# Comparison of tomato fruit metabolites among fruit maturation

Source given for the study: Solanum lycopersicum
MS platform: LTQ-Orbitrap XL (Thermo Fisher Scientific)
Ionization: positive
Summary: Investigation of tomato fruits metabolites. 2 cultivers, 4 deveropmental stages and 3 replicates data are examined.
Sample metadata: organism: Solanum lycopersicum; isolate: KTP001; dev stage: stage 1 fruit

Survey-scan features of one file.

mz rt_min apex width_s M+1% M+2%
451.363 53.02 3.4e4 34 - -
235.177 53.06 6.7e4 10 - -
319.284 53.06 5.8e4 44 24 -
424.363 53.09 1.9e5 44 25 -
151.097 53.09 7.0e4 48 - -
363.310 53.15 1.2e5 40 - -
380.337 53.15 8.7e4 40 22 -
469.393 53.15 7.4e4 44 - -
327.155 53.15 4.8e4 15 - -
110.020 53.18 4.8e4 57 - -
578.133 53.18 3.9e4 15 - -
336.311 53.22 4.4e4 44 - -
578.055 53.22 4.0e4 8 - -
577.853 53.25 4.8e4 10 - -
577.900 53.25 4.0e4 35 - -
327.143 53.34 4.3e4 19 - -
199.322 53.44 6.1e4 23 - -
235.187 53.44 4.2e4 11 - -
577.908 53.53 3.4e4 13 - -
378.044 53.53 3.3e4 67 - -
235.185 53.56 9.1e4 21 - -
199.320 53.56 7.5e4 19 - -
341.196 53.56 3.4e4 160 - -
235.176 53.60 9.7e4 10 - -
578.042 53.60 4.0e4 15 - -
578.088 53.75 5.9e4 20 - -
327.169 53.79 6.6e4 19 - -
199.315 53.79 5.7e4 8 - -
235.176 53.85 7.1e4 34 - -
578.101 53.85 3.6e4 13 - -
578.160 53.97 4.0e4 9 - -
327.164 54.03 5.5e4 31 - -
578.031 54.06 4.1e4 10 - -
327.271 54.06 3.4e4 114 - -
327.171 54.09 4.0e4 36 - -
578.051 54.09 3.3e4 16 - -
577.836 54.12 3.8e4 21 - -
237.221 54.15 1.0e5 17 - -
219.211 54.15 6.7e4 19 - -
235.174 54.15 5.0e4 16 - -
577.935 54.15 4.4e4 19 - -
577.966 54.15 3.9e4 23 - -
577.856 54.18 4.6e4 7 - -
513.419 54.21 4.4e4 28 - -
577.795 54.21 3.4e4 16 - -
468.389 54.24 1.7e5 31 30 -
327.180 54.24 8.1e4 10 - -
199.316 54.24 7.3e4 14 - -
104.107 54.24 5.3e4 30 - -
199.313 54.24 4.4e4 10 - -
190.052 54.24 4.2e4 26 - -
190.062 54.24 4.0e4 26 - -
327.175 54.24 3.9e4 10 - -
190.059 54.24 3.8e4 30 - -
190.045 54.24 3.6e4 26 - -
577.920 54.24 3.5e4 17 - -
190.056 54.24 3.5e4 26 - -
190.049 54.24 3.4e4 34 - -
190.066 54.24 3.4e4 47 - -
451.363 54.24 3.4e4 21 - -
190.070 54.24 3.4e4 40 - -
577.788 54.24 3.3e4 20 - -
266.123 54.26 4.0e4 9 - -
577.976 54.26 4.0e4 7 - -
577.996 54.26 3.3e4 36 - -
424.363 54.29 1.3e5 29 29 -
380.337 54.32 1.1e5 26 - -
578.063 54.32 3.3e4 23 - -
336.311 54.38 8.3e4 24 21 -
407.337 54.38 6.6e4 22 - -
319.284 54.41 1.8e5 22 19 -
275.258 54.41 6.0e4 24 - -
199.317 54.41 5.1e4 15 - -
577.835 54.41 3.6e4 11 - -
363.310 54.44 1.6e5 26 19 -
235.184 54.48 1.1e5 22 - -
378.044 54.48 3.7e4 20 - -
811.418 54.51 7.1e4 35 - -
235.177 54.54 8.5e4 20 - -
199.319 54.54 6.8e4 15 - -
327.185 54.54 4.9e4 10 - -
577.740 54.54 3.3e4 17 - -
282.021 54.57 7.3e4 746 - -
577.958 54.64 3.7e4 15 - -
327.188 54.64 3.7e4 10 - -
242.248 54.67 9.0e4 21 20 -
327.196 54.67 4.4e4 10 - -
577.947 54.70 3.7e4 37 - -
235.185 54.86 7.7e4 44 - -
235.174 54.86 6.8e4 15 - -
577.995 54.95 3.3e4 11 - -
199.321 54.99 6.1e4 67 - -
327.169 55.05 5.5e4 13 - -
577.879 55.08 3.5e4 15 - -
327.174 55.14 5.7e4 15 - -
339.289 55.14 3.7e4 21 - -
578.216 55.18 3.3e4 13 - -
254.248 55.21 2.5e5 21 19 -
137.096 55.30 5.0e4 104 - -
578.182 55.30 3.6e4 13 - -
